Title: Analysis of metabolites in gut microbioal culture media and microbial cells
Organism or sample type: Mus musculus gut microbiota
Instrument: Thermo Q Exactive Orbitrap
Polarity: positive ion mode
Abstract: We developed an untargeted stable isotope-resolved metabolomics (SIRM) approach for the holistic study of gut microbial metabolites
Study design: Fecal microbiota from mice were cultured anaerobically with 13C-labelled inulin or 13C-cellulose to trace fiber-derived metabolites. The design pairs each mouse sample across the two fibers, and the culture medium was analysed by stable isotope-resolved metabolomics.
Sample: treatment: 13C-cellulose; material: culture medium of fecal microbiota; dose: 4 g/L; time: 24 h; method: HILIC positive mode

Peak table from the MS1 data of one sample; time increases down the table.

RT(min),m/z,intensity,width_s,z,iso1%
8.81,285.0470,1.3e6,10,-,-
8.81,399.1975,1.3e6,11,-,-
8.81,217.1181,1.2e6,10,-,-
8.81,169.0857,1.1e6,71,-,-
8.81,100.1124,9.8e5,19,-,-
8.81,319.0954,9.6e5,13,-,-
8.81,303.1699,9.4e5,7,-,-
8.81,238.0649,8.9e5,6,-,-
8.81,375.2227,8.2e5,11,-,-
8.81,303.0640,8.0e5,27,-,-
8.81,64.7816,7.9e5,6,-,-
8.81,270.1080,6.8e5,21,-,-
8.81,225.1594,6.6e5,7,-,-
8.81,272.9914,6.5e5,7,-,-
8.81,84.0806,6.5e5,10,-,-
8.81,300.0022,6.3e5,6,-,-
8.81,450.0464,6.3e5,27,-,-
8.83,253.0815,4.4e6,10,-,-
8.83,261.0536,3.0e6,14,-,-
8.83,166.0610,2.9e6,10,-,-
8.83,277.1389,2.5e6,9,-,-
8.83,262.0198,2.4e6,11,-,-
8.83,303.1182,2.3e6,10,-,-
8.83,325.0515,2.2e6,9,-,-
8.83,280.0302,2.2e6,9,-,-
8.83,283.0408,2.2e6,10,-,-
8.83,717.0591,1.9e6,33,-,-
8.83,141.0657,1.8e6,11,-,-
8.83,436.1954,1.8e6,10,-,-
8.83,195.1126,1.8e6,10,-,-
8.83,332.9694,1.7e6,9,-,-
8.83,497.0586,1.6e6,30,-,-
8.83,177.0868,1.6e6,9,-,-
8.83,149.0559,1.6e6,6,-,-
8.83,185.0920,1.5e6,10,-,-
8.83,342.1289,1.3e6,10,-,-
8.83,383.1441,1.3e6,7,-,-
8.83,318.0568,1.2e6,9,-,-
8.83,238.0919,1.2e6,9,-,-
8.83,244.2014,1.1e6,9,-,-
